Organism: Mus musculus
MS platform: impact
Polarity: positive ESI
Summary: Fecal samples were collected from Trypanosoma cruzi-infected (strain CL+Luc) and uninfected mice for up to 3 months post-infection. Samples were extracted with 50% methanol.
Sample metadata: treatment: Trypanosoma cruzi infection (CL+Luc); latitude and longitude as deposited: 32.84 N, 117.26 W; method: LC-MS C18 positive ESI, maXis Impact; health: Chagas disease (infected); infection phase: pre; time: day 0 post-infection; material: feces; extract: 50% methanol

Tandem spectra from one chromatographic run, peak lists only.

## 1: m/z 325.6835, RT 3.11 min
70.073 ... 1922
84.088 ... 1872
86.104 ... 1821
110.077 ... 954
120.087 ... 3252
130.092 ... 2016
134.052 ... 1391
136.081 ... 1827
146.065 ... 1019
147.119 ... 1218
165.027 ... 1451
169.139 ... 2450
182.054 ... 9999
191.087 ... 1252
193.113 ... 1463
197.135 ... 989
208.033 ... 8510
266.038 ... 1096

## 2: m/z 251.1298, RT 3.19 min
84.089 ... 3650
91.060 ... 1814
103.061 ... 2102
104.066 ... 1638
107.055 ... 9999
112.118 ... 5620
113.078 ... 1643
113.121 ... 1766
120.060 ... 1610
129.144 ... 1799
146.064 ... 1620
155.123 ... 7607
156.126 ... 2929
206.122 ... 1799
210.072 ... 2485
225.096 ... 9223
226.099 ... 9916
234.956 ... 3376

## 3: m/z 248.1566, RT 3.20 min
84.088 ... 1212
91.061 ... 752
103.061 ... 618
104.068 ... 555
107.056 ... 1604
112.118 ... 2119
113.077 ... 1257
119.055 ... 680
120.063 ... 897
131.055 ... 1223
155.123 ... 5605
182.077 ... 557
197.101 ... 488
207.085 ... 542
210.072 ... 1437
211.079 ... 532
225.095 ... 9999
226.099 ... 1442

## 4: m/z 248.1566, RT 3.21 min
84.088 ... 1378
91.061 ... 886
103.061 ... 613
107.055 ... 1494
112.119 ... 2269
113.077 ... 1193
119.055 ... 682
120.063 ... 970
131.055 ... 1215
155.124 ... 6088
156.127 ... 591
179.091 ... 699
182.078 ... 845
197.101 ... 530
207.085 ... 585
210.072 ... 1527
225.095 ... 9999
226.099 ... 1382

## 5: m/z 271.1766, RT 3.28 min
84.088 ... 2187
107.055 ... 9999
108.059 ... 988
112.119 ... 3979
113.078 ... 1335
121.071 ... 1120
132.064 ... 749
135.051 ... 1899
148.056 ... 1196
150.073 ... 6459
151.078 ... 976
155.124 ... 6537
163.081 ... 2466
165.096 ... 2563
191.076 ... 4938
206.122 ... 1071
223.033 ... 707
241.044 ... 728

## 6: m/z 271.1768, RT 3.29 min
84.088 ... 2179
107.056 ... 9999
108.059 ... 639
112.118 ... 3178
113.078 ... 876
121.071 ... 868
129.145 ... 704
132.063 ... 482
135.050 ... 1579
148.058 ... 630
150.073 ... 4760
151.079 ... 904
155.124 ... 4899
163.081 ... 1958
165.096 ... 1723
191.075 ... 3808
206.123 ... 981
211.041 ... 523

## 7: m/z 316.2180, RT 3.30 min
70.074 ... 844
84.089 ... 1221
85.036 ... 1959
86.103 ... 7197
109.107 ... 9999
110.077 ... 1608
120.087 ... 2614
136.083 ... 703
137.065 ... 814
137.101 ... 801
144.108 ... 1316
146.069 ... 767
147.120 ... 990
155.113 ... 835
157.139 ... 5244
223.032 ... 1102
241.042 ... 801
316.214 ... 1380

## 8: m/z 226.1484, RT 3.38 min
67.062 ... 618
76.047 ... 282
79.062 ... 361
81.077 ... 2234
91.061 ... 376
95.092 ... 516
105.076 ... 266
107.092 ... 682
109.072 ... 381
109.108 ... 9999
110.111 ... 544
123.122 ... 1767
124.082 ... 386
133.108 ... 313
151.117 ... 334
174.992 ... 678
180.144 ... 279
184.975 ... 726

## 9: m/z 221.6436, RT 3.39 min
72.089 ... 307
100.083 ... 216
105.051 ... 369
107.055 ... 9999
108.059 ... 532
121.071 ... 402
134.065 ... 335
144.050 ... 457
149.065 ... 219
162.060 ... 2700
163.065 ... 202
206.122 ... 2230

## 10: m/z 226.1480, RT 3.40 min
67.063 ... 856
76.047 ... 257
79.061 ... 376
81.077 ... 2001
91.061 ... 347
95.092 ... 388
105.077 ... 368
107.092 ... 626
109.073 ... 342
109.107 ... 9999
110.111 ... 454
121.108 ... 202
123.123 ... 1650
124.082 ... 217
133.107 ... 323
174.990 ... 284
180.143 ... 235
184.975 ... 251

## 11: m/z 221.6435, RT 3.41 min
72.088 ... 381
105.051 ... 378
107.056 ... 9999
108.058 ... 637
121.071 ... 415
134.067 ... 271
144.050 ... 238
149.064 ... 212
162.060 ... 1191
206.122 ... 1987

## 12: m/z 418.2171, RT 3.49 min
86.104 ... 2480
120.088 ... 1278
124.046 ... 938
130.071 ... 3713
132.087 ... 3174
132.108 ... 1781
134.066 ... 1211
142.071 ... 1272
159.097 ... 9999
160.100 ... 1332
170.066 ... 5331
177.063 ... 929
177.108 ... 1350
179.085 ... 975
195.081 ... 1318
221.098 ... 1517
257.115 ... 1035
289.142 ... 1116

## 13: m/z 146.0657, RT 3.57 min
89.044 ... 799
91.061 ... 9999
106.072 ... 499
117.064 ... 4934
118.071 ... 8310
119.072 ... 839
122.029 ... 437
128.055 ... 902
146.067 ... 499

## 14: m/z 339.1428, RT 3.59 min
116.077 ... 6908
120.087 ... 9999
156.072 ... 2324
172.033 ... 6352
190.045 ... 3740
205.090 ... 2724
208.054 ... 5668
228.106 ... 5761
244.103 ... 4079
245.109 ... 7211
251.111 ... 3357
253.103 ... 2453
254.115 ... 6493
257.107 ... 3027
262.112 ... 2441
266.115 ... 2856
271.103 ... 3213
319.099 ... 4597

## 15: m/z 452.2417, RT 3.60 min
70.072 ... 258
86.104 ... 1340
100.082 ... 2976
110.077 ... 456
120.087 ... 789
126.097 ... 263
130.093 ... 298
136.082 ... 270
146.087 ... 9999
147.089 ... 715
156.072 ... 528
166.092 ... 453
169.137 ... 248
206.123 ... 442
213.164 ... 737
239.181 ... 343
241.159 ... 477
259.169 ... 1725

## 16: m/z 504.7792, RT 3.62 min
86.103 ... 2254
110.078 ... 2600
120.086 ... 1043
137.066 ... 2827
159.096 ... 942
179.075 ... 861
235.146 ... 912
236.132 ... 9999
237.137 ... 1323
250.148 ... 1448
267.115 ... 808
306.224 ... 881
307.204 ... 890
323.086 ... 1219
324.235 ... 909
485.267 ... 3230
486.270 ... 1167
502.291 ... 5585

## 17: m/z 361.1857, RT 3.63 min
84.090 ... 219
86.105 ... 361
103.061 ... 227
110.078 ... 335
120.086 ... 460
130.073 ... 295
130.089 ... 301
133.111 ... 227
136.081 ... 439
137.065 ... 698
147.119 ... 323
231.119 ... 359
248.055 ... 251
289.166 ... 9999
290.168 ... 1233
291.166 ... 229
303.180 ... 314
361.185 ... 6825

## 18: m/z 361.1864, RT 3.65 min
84.089 ... 410
86.104 ... 1361
93.075 ... 461
110.077 ... 845
116.076 ... 432
119.093 ... 479
120.087 ... 531
121.107 ... 461
137.066 ... 875
147.121 ... 439
156.087 ... 461
159.121 ... 465
175.075 ... 395
228.054 ... 402
289.167 ... 9999
290.168 ... 1258
359.181 ... 424
361.186 ... 6376

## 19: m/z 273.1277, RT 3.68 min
84.088 ... 2749
105.077 ... 728
107.057 ... 1146
107.091 ... 759
119.091 ... 550
129.077 ... 667
134.066 ... 590
144.090 ... 942
145.106 ... 723
162.061 ... 9999
168.085 ... 825
170.069 ... 580
189.089 ... 611
220.031 ... 748
234.956 ... 2245
256.137 ... 789
264.024 ... 698
273.128 ... 2715

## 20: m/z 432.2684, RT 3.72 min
86.104 ... 4550
110.078 ... 983
120.087 ... 1026
129.107 ... 1324
130.093 ... 1310
136.082 ... 9999
137.084 ... 1218
147.119 ... 2141
159.098 ... 1638
187.113 ... 2815
215.107 ... 2839
249.164 ... 1338
251.108 ... 1622
260.201 ... 1732
273.129 ... 915
279.101 ... 4419
328.189 ... 1113
378.169 ... 1401

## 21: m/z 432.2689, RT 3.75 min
86.104 ... 4428
120.087 ... 1178
129.107 ... 937
130.093 ... 1032
136.081 ... 9999
137.086 ... 1178
147.119 ... 2104
159.096 ... 1368
187.113 ... 2434
199.186 ... 1202
215.106 ... 2230
249.165 ... 1249
251.106 ... 1525
260.202 ... 1649
279.102 ... 4133
328.189 ... 1147
378.169 ... 1137
429.248 ... 1334

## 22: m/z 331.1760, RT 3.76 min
110.078 ... 251
120.088 ... 341
121.107 ... 220
146.068 ... 206
201.114 ... 324
259.155 ... 9999
260.158 ... 571
261.166 ... 202
331.176 ... 8334

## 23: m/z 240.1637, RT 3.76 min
81.079 ... 2092
91.061 ... 505
95.056 ... 526
105.078 ... 1046
107.055 ... 536
109.111 ... 578
121.107 ... 505
123.124 ... 1839
130.071 ... 988
145.081 ... 3132
147.126 ... 694
157.073 ... 610
170.077 ... 3952
172.093 ... 9999
190.100 ... 1172
198.071 ... 7655
200.086 ... 1125
216.082 ... 7563

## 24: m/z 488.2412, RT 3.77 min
86.103 ... 806
108.051 ... 1297
120.087 ... 1422
122.067 ... 1060
126.061 ... 1066
130.092 ... 514
138.060 ... 1784
145.067 ... 699
156.083 ... 578
159.096 ... 685
166.055 ... 9999
167.059 ... 992
170.122 ... 751
181.104 ... 616
206.122 ... 882
243.094 ... 1207
295.169 ... 1233
488.239 ... 1819

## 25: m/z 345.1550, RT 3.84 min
85.037 ... 638
110.077 ... 1321
116.075 ... 1102
120.087 ... 936
147.124 ... 912
156.085 ... 677
159.095 ... 843
159.122 ... 682
166.091 ... 609
201.105 ... 726
255.075 ... 609
273.135 ... 9984
274.139 ... 1345
281.099 ... 677
287.149 ... 970
299.110 ... 873
327.103 ... 1077
345.155 ... 9999

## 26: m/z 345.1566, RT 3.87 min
85.035 ... 1780
86.104 ... 1128
93.079 ... 1063
95.093 ... 1063
117.079 ... 1009
120.088 ... 1308
131.092 ... 1056
133.108 ... 1116
137.065 ... 1016
137.138 ... 1832
147.121 ... 1274
166.088 ... 1341
273.135 ... 9999
274.142 ... 1334
287.150 ... 1388
299.110 ... 1487
309.092 ... 1474
345.155 ... 9247

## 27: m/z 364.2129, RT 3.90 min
86.106 ... 916
120.088 ... 1941
121.106 ... 937
133.107 ... 984
183.120 ... 964
187.149 ... 1017
208.077 ... 876
231.092 ... 1435
233.119 ... 1792
241.107 ... 1125
251.132 ... 2932
305.070 ... 869
345.151 ... 862
346.202 ... 5019
347.205 ... 1037
362.193 ... 889
362.237 ... 3376
364.213 ... 9999

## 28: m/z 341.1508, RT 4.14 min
107.092 ... 605
110.077 ... 639
119.092 ... 505
133.106 ... 681
136.081 ... 597
137.065 ... 551
145.107 ... 471
146.065 ... 530
147.072 ... 660
147.121 ... 559
177.135 ... 551
182.087 ... 471
217.076 ... 5395
218.081 ... 668
271.152 ... 568
273.171 ... 9999
323.076 ... 505
341.150 ... 2842

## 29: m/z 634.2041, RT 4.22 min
518.226 ... 261
522.248 ... 271
534.222 ... 1398
535.224 ... 301
536.237 ... 9999
537.240 ... 2956
538.237 ... 927
539.239 ... 205
552.230 ... 245
554.249 ... 897
555.249 ... 356

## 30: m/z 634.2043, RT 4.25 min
500.216 ... 209
518.227 ... 325
522.248 ... 363
534.222 ... 1142
535.228 ... 294
536.237 ... 9999
537.240 ... 3318
538.240 ... 821
539.240 ... 220
540.233 ... 217
554.247 ... 896
555.250 ... 392

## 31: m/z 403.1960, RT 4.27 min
107.054 ... 253
107.091 ... 265
110.075 ... 263
116.077 ... 249
119.092 ... 274
137.102 ... 227
161.138 ... 251
175.112 ... 212
273.171 ... 1162
274.173 ... 212
331.176 ... 9999
332.180 ... 2101
345.191 ... 1028
346.193 ... 316
348.297 ... 225
357.162 ... 410
401.282 ... 346
403.197 ... 9721

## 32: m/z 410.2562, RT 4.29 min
85.035 ... 6137
123.050 ... 9159
124.054 ... 696
137.066 ... 716
144.107 ... 2180
145.034 ... 669
145.108 ... 758
147.050 ... 699
149.065 ... 2127
163.081 ... 1860
177.059 ... 1012
221.159 ... 2042
249.153 ... 9999
250.155 ... 1584
267.164 ... 560
351.183 ... 2632
393.225 ... 721
410.258 ... 9599

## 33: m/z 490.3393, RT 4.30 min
85.035 ... 1106
86.104 ... 417
95.092 ... 370
107.091 ... 405
109.105 ... 435
120.086 ... 976
121.108 ... 478
135.123 ... 395
144.107 ... 556
233.169 ... 456
257.194 ... 328
265.221 ... 496
275.203 ... 836
293.214 ... 1876
294.221 ... 432
359.230 ... 323
377.237 ... 352
490.338 ... 9999

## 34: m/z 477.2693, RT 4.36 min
124.083 ... 378
126.029 ... 377
247.090 ... 1138
253.115 ... 471
271.126 ... 541
333.177 ... 520
351.189 ... 2151
352.191 ... 978
369.199 ... 1417
370.201 ... 568
387.210 ... 374
405.248 ... 8730
406.253 ... 1821
433.161 ... 552
451.172 ... 790
452.176 ... 337
475.244 ... 482
477.269 ... 9999

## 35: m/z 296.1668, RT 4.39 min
96.089 ... 2241
110.067 ... 3508
124.082 ... 9999
125.089 ... 3559
133.109 ... 1565
136.081 ... 4995
159.120 ... 1565
164.078 ... 3806
180.108 ... 1548
211.127 ... 5663
223.124 ... 1514
224.135 ... 1720
225.141 ... 2780
269.133 ... 1805
271.146 ... 1942
283.149 ... 2617
285.164 ... 9691
286.163 ... 2053

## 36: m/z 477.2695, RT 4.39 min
120.088 ... 481
229.081 ... 473
247.092 ... 1102
271.127 ... 656
273.107 ... 594
333.180 ... 897
351.189 ... 3247
352.191 ... 644
369.197 ... 2649
370.202 ... 979
405.248 ... 7597
406.252 ... 1969
433.160 ... 681
451.172 ... 869
452.181 ... 436
462.274 ... 579
475.261 ... 604
477.270 ... 9999

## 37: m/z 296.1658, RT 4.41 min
81.078 ... 2160
107.057 ... 1799
110.065 ... 4509
119.090 ... 2149
121.108 ... 1963
124.082 ... 9999
125.088 ... 3984
126.094 ... 2453
136.082 ... 3913
159.120 ... 1940
164.077 ... 5971
180.108 ... 2734
211.128 ... 6074
225.143 ... 2464
269.133 ... 2406
283.145 ... 2395
285.168 ... 9184
286.169 ... 1787

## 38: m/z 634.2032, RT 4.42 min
343.173 ... 265
500.215 ... 300
518.227 ... 326
520.262 ... 200
522.252 ... 354
534.221 ... 698
536.237 ... 9999
537.240 ... 3022
538.237 ... 873
539.237 ... 203
540.229 ... 261
554.247 ... 1073
555.249 ... 354
582.757 ... 222

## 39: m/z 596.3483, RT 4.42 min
337.256 ... 416
343.169 ... 4780
344.175 ... 9999
345.178 ... 3964
346.182 ... 496
462.269 ... 907
463.272 ... 293
468.251 ... 1953
469.257 ... 1636
470.266 ... 1332
471.270 ... 299
593.334 ... 3230
594.338 ... 1549
596.353 ... 251

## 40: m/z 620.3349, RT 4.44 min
136.082 ... 2907
148.010 ... 7612
206.123 ... 9023
207.121 ... 2688
277.195 ... 7094
373.178 ... 8271
395.259 ... 5380
454.273 ... 7494
464.219 ... 3720
466.236 ... 9633
467.244 ... 4809
472.283 ... 6074
484.252 ... 7533
502.262 ... 8739
520.272 ... 9999
521.273 ... 2981
522.250 ... 3217
591.318 ... 3027

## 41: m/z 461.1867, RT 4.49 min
120.087 ... 892
137.065 ... 1998
228.053 ... 715
250.149 ... 748
304.197 ... 718
305.195 ... 651
307.098 ... 654
323.096 ... 1203
364.142 ... 1415
372.156 ... 1263
373.149 ... 1562
373.651 ... 696
384.156 ... 1216
384.652 ... 658
393.163 ... 1623
459.235 ... 786
459.284 ... 869
461.186 ... 9999

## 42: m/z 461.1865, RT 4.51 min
119.093 ... 692
126.028 ... 729
136.068 ... 850
137.066 ... 1590
145.106 ... 814
147.122 ... 835
228.052 ... 1141
304.197 ... 1388
307.102 ... 942
323.100 ... 1163
364.144 ... 814
372.159 ... 1317
373.149 ... 651
384.158 ... 961
393.159 ... 769
418.267 ... 699
459.270 ... 1362
461.187 ... 9999

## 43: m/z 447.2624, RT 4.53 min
110.078 ... 514
124.083 ... 727
133.107 ... 368
134.034 ... 515
137.067 ... 341
156.081 ... 427
159.123 ... 345
223.142 ... 369
253.197 ... 436
279.237 ... 373
293.217 ... 374
351.188 ... 770
369.195 ... 504
375.239 ... 9242
376.242 ... 2127
395.299 ... 365
445.256 ... 746
447.260 ... 9999

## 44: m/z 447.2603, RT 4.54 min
95.093 ... 340
110.077 ... 807
124.081 ... 729
134.034 ... 432
137.066 ... 327
147.123 ... 304
156.081 ... 391
159.122 ... 429
253.198 ... 622
271.210 ... 291
351.188 ... 349
369.193 ... 371
375.238 ... 9999
376.241 ... 2207
377.243 ... 297
395.296 ... 313
445.259 ... 470
447.259 ... 9975

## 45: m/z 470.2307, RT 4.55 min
110.077 ... 771
119.092 ... 237
145.106 ... 279
156.081 ... 649
180.104 ... 310
247.085 ... 218
317.155 ... 229
327.141 ... 265
345.148 ... 9999
346.150 ... 2534
347.159 ... 440
349.173 ... 228
351.190 ... 724
367.185 ... 213
369.201 ... 577
422.302 ... 496
467.288 ... 256
468.310 ... 1677

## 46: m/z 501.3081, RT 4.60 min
86.104 ... 1274
98.103 ... 3640
116.076 ... 2300
120.088 ... 729
126.028 ... 871
132.087 ... 1794
134.103 ... 1664
217.175 ... 5776
218.179 ... 1236
229.160 ... 1008
245.169 ... 9999
246.173 ... 1754
273.163 ... 4533
274.167 ... 1213
317.070 ... 529
337.253 ... 997
462.270 ... 1178
498.320 ... 886

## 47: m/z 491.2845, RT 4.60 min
86.104 ... 240
116.076 ... 284
120.088 ... 348
229.160 ... 275
233.168 ... 865
247.089 ... 388
261.163 ... 325
351.188 ... 1395
369.198 ... 1390
370.203 ... 232
387.209 ... 483
419.265 ... 7406
420.268 ... 1997
421.274 ... 267
472.295 ... 235
472.342 ... 232
489.322 ... 819
491.284 ... 9999

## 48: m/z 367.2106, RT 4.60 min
84.089 ... 644
107.091 ... 782
120.092 ... 610
121.109 ... 748
135.089 ... 912
137.062 ... 843
145.106 ... 1221
149.066 ... 1001
157.106 ... 720
159.119 ... 624
163.079 ... 610
170.066 ... 713
183.119 ... 604
241.083 ... 631
261.190 ... 638
263.089 ... 699
365.203 ... 1070
367.212 ... 9999

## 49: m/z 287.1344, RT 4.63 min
85.036 ... 4309
95.090 ... 762
103.045 ... 779
109.110 ... 773
119.090 ... 669
133.105 ... 811
144.108 ... 926
145.108 ... 625
147.122 ... 861
157.021 ... 696
162.118 ... 4040
163.975 ... 2724
181.985 ... 6518
199.994 ... 9999
218.003 ... 2368
253.114 ... 795
254.008 ... 1294
271.125 ... 1135

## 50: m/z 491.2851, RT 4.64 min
116.078 ... 329
120.086 ... 368
233.169 ... 594
261.164 ... 435
333.181 ... 338
351.187 ... 981
367.132 ... 1628
368.142 ... 936
369.147 ... 352
369.197 ... 1267
387.202 ... 459
405.194 ... 347
419.265 ... 6196
420.267 ... 1423
469.211 ... 437
489.241 ... 346
489.323 ... 837
491.283 ... 9999

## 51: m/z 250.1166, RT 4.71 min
105.076 ... 211
107.044 ... 282
134.051 ... 3657
135.052 ... 319
140.033 ... 225
152.064 ... 308
165.028 ... 1756
166.033 ... 317
167.034 ... 411
182.054 ... 9999
183.055 ... 735
184.051 ... 315
194.054 ... 824
250.117 ... 282

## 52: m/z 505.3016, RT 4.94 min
109.108 ... 267
121.107 ... 317
133.107 ... 233
147.122 ... 218
159.122 ... 273
170.104 ... 273
189.097 ... 215
355.265 ... 641
356.271 ... 465
373.273 ... 293
433.281 ... 3669
434.282 ... 1014
445.207 ... 291
447.295 ... 709
448.292 ... 285
502.338 ... 309
503.297 ... 991
505.301 ... 9999

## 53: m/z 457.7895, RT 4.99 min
81.079 ... 790
133.107 ... 1242
135.122 ... 745
147.122 ... 1097
159.121 ... 1308
161.137 ... 1461
213.170 ... 938
337.253 ... 712
351.193 ... 790
355.267 ... 2553
356.269 ... 1224
389.254 ... 9999
390.258 ... 1056
429.234 ... 1716
431.270 ... 1980
445.207 ... 875
447.244 ... 2251
455.245 ... 808

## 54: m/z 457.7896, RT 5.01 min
109.108 ... 986
135.121 ... 1172
147.123 ... 1312
159.122 ... 2544
161.136 ... 898
171.122 ... 914
199.152 ... 889
337.252 ... 969
351.189 ... 1003
355.268 ... 3476
387.235 ... 1067
389.254 ... 9999
390.259 ... 1224
429.229 ... 1283
431.269 ... 1681
447.244 ... 2746
449.278 ... 961
455.248 ... 1177

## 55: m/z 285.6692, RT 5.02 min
95.093 ... 1167
105.077 ... 1471
119.091 ... 1258
133.107 ... 1291
145.106 ... 1265
159.123 ... 2237
161.137 ... 1084
187.111 ... 1156
196.101 ... 1426
197.112 ... 1155
200.119 ... 1686
203.107 ... 1144
206.119 ... 4763
215.124 ... 6752
224.130 ... 9999
233.135 ... 3205
269.110 ... 1631
271.127 ... 1677

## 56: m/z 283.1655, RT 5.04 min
95.093 ... 1295
105.077 ... 1953
107.092 ... 1535
119.092 ... 1199
145.106 ... 1800
159.122 ... 2688
187.110 ... 1808
191.113 ... 1199
196.115 ... 1512
197.111 ... 1429
200.120 ... 2187
203.065 ... 1246
206.120 ... 4270
215.124 ... 7616
224.130 ... 9999
233.135 ... 3220
251.100 ... 1222
271.124 ... 1521

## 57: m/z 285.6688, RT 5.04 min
81.077 ... 925
105.076 ... 1250
145.106 ... 937
159.122 ... 1900
161.138 ... 959
187.111 ... 1235
191.111 ... 922
196.104 ... 1078
197.113 ... 1460
200.119 ... 1813
203.064 ... 902
206.119 ... 4716
209.125 ... 980
215.124 ... 6957
224.129 ... 9999
233.134 ... 2851
269.110 ... 973
271.126 ... 1385

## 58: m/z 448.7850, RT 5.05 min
119.091 ... 1161
133.109 ... 1208
145.109 ... 1578
147.123 ... 1878
159.123 ... 2627
161.138 ... 1860
173.138 ... 1029
255.212 ... 1031
271.210 ... 1463
355.266 ... 5864
356.271 ... 1570
411.222 ... 2031
429.234 ... 4924
430.237 ... 1178
445.229 ... 1846
446.238 ... 1772
446.405 ... 1590
447.245 ... 9999

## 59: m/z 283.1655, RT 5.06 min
93.077 ... 1273
105.076 ... 1590
107.092 ... 1623
133.107 ... 1266
145.107 ... 1434
157.105 ... 1120
159.123 ... 2563
161.138 ... 1858
178.106 ... 1131
187.110 ... 1721
200.119 ... 2278
203.107 ... 1081
206.119 ... 5292
215.124 ... 7182
224.130 ... 9999
233.134 ... 3227
269.109 ... 1371
271.125 ... 1636

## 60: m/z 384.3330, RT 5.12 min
72.088 ... 1269
81.077 ... 637
93.077 ... 709
95.092 ... 697
98.067 ... 599
105.078 ... 456
107.093 ... 514
109.108 ... 555
119.092 ... 452
121.108 ... 536
133.106 ... 709
147.122 ... 968
330.284 ... 757
348.294 ... 9999
349.295 ... 2863
350.299 ... 551
365.320 ... 4785
366.323 ... 1177

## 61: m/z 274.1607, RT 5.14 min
93.077 ... 1827
95.093 ... 2445
105.076 ... 3342
121.108 ... 2165
133.107 ... 2678
145.106 ... 2259
147.121 ... 1681
157.107 ... 2013
159.122 ... 3481
197.115 ... 2199
199.153 ... 1727
200.119 ... 2153
203.066 ... 1887
206.119 ... 3801
215.125 ... 9906
224.130 ... 9999
233.134 ... 3635
269.108 ... 2153

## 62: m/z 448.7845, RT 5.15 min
95.092 ... 390
124.082 ... 563
133.107 ... 595
135.122 ... 471
147.123 ... 441
159.122 ... 923
161.137 ... 771
173.137 ... 439
337.256 ... 392
355.266 ... 2116
356.269 ... 784
373.277 ... 591
411.225 ... 843
429.234 ... 2444
430.237 ... 806
446.279 ... 999
446.784 ... 463
447.244 ... 9999

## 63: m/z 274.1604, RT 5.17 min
81.079 ... 2312
95.093 ... 3325
105.077 ... 2788
107.091 ... 3833
119.091 ... 1924
131.092 ... 2004
144.069 ... 1849
145.106 ... 1709
159.123 ... 3740
196.100 ... 2459
197.113 ... 2004
200.118 ... 2077
203.064 ... 1689
203.106 ... 2453
206.120 ... 3747
215.124 ... 7485
224.129 ... 9999
233.134 ... 4423

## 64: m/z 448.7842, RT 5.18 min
105.076 ... 460
124.082 ... 1047
133.107 ... 570
135.122 ... 488
140.112 ... 818
147.123 ... 572
159.122 ... 1064
161.139 ... 619
253.196 ... 483
337.255 ... 460
355.266 ... 3012
356.269 ... 843
373.277 ... 586
411.223 ... 721
429.233 ... 2700
430.237 ... 868
446.277 ... 929
447.244 ... 9999

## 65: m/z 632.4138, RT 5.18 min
159.123 ... 779
337.257 ... 529
355.266 ... 4853
356.270 ... 1577
373.277 ... 1363
391.290 ... 624
410.260 ... 664
419.265 ... 481
429.232 ... 1089
446.283 ... 719
447.245 ... 4111
448.249 ... 1218
465.254 ... 2474
466.259 ... 804
483.265 ... 900
536.236 ... 468
623.405 ... 484
632.414 ... 9999

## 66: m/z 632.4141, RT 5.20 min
147.123 ... 653
159.123 ... 847
337.256 ... 975
355.267 ... 6401
356.269 ... 2007
373.275 ... 1980
391.288 ... 577
410.263 ... 612
429.233 ... 1495
446.280 ... 632
447.245 ... 5019
448.247 ... 1243
465.256 ... 3532
466.260 ... 1083
483.267 ... 1604
536.235 ... 1163
623.912 ... 560
632.415 ... 9999

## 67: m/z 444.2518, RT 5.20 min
95.093 ... 846
122.066 ... 1605
124.081 ... 2051
138.097 ... 9999
139.099 ... 1306
140.112 ... 1772
145.107 ... 633
159.123 ... 1248
207.153 ... 2334
233.169 ... 612
235.147 ... 887
251.179 ... 5727
252.184 ... 1323
279.175 ... 960
355.267 ... 1330
411.223 ... 791
429.232 ... 1750
444.253 ... 2934

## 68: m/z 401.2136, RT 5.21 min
105.077 ... 530
116.022 ... 747
139.027 ... 619
145.065 ... 672
154.039 ... 613
155.150 ... 760
212.156 ... 891
222.191 ... 9999
223.192 ... 1838
239.153 ... 1496
246.191 ... 730
262.184 ... 1902
263.186 ... 663
280.177 ... 5126
281.180 ... 1033
308.171 ... 4650
309.176 ... 694
315.178 ... 583

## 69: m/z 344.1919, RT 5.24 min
79.061 ... 412
88.046 ... 516
95.092 ... 868
119.093 ... 506
139.027 ... 1215
155.149 ... 1166
171.126 ... 381
187.042 ... 441
222.190 ... 4167
223.176 ... 767
239.152 ... 9999
240.155 ... 1194
240.200 ... 1677
246.189 ... 383
258.155 ... 480
262.185 ... 514
280.176 ... 467
344.191 ... 868

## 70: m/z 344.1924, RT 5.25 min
81.076 ... 438
85.107 ... 402
95.092 ... 745
121.106 ... 527
133.108 ... 381
137.138 ... 499
139.028 ... 1300
155.149 ... 1183
171.124 ... 450
212.152 ... 476
222.190 ... 3835
223.175 ... 1037
239.150 ... 9999
240.153 ... 1308
240.200 ... 1106
280.175 ... 527
298.187 ... 517
344.191 ... 981

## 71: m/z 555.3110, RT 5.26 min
85.036 ... 691
105.077 ... 452
119.092 ... 939
122.033 ... 609
130.056 ... 1521
130.092 ... 568
133.107 ... 494
144.107 ... 1048
160.049 ... 344
164.043 ... 649
183.070 ... 382
189.169 ... 1726
243.151 ... 395
333.209 ... 1297
394.298 ... 370
426.268 ... 345
553.295 ... 1170
555.312 ... 9999

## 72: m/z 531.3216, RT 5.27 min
85.036 ... 193
130.056 ... 669
144.106 ... 349
164.044 ... 416
286.188 ... 263
309.208 ... 500
310.184 ... 346
407.109 ... 224
429.227 ... 219
447.245 ... 725
448.250 ... 197
465.255 ... 1376
466.257 ... 234
483.266 ... 453
511.261 ... 275
528.303 ... 351
529.315 ... 4711
531.329 ... 9999

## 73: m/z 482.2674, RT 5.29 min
86.103 ... 1357
132.087 ... 868
158.102 ... 3408
160.081 ... 1621
169.139 ... 1822
176.112 ... 9608
177.114 ... 1528
188.147 ... 4226
245.169 ... 2113
279.173 ... 1426
289.195 ... 7695
290.198 ... 1714
317.184 ... 2688
331.085 ... 853
335.193 ... 9999
336.197 ... 1367
353.203 ... 7929
354.206 ... 1291

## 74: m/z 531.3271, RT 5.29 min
130.055 ... 466
309.209 ... 236
389.254 ... 140
407.109 ... 617
408.111 ... 269
429.233 ... 142
447.241 ... 435
448.246 ... 145
461.272 ... 309
463.241 ... 314
465.254 ... 1481
466.260 ... 229
481.250 ... 201
483.267 ... 421
513.316 ... 148
528.302 ... 387
529.315 ... 4323
531.329 ... 9999
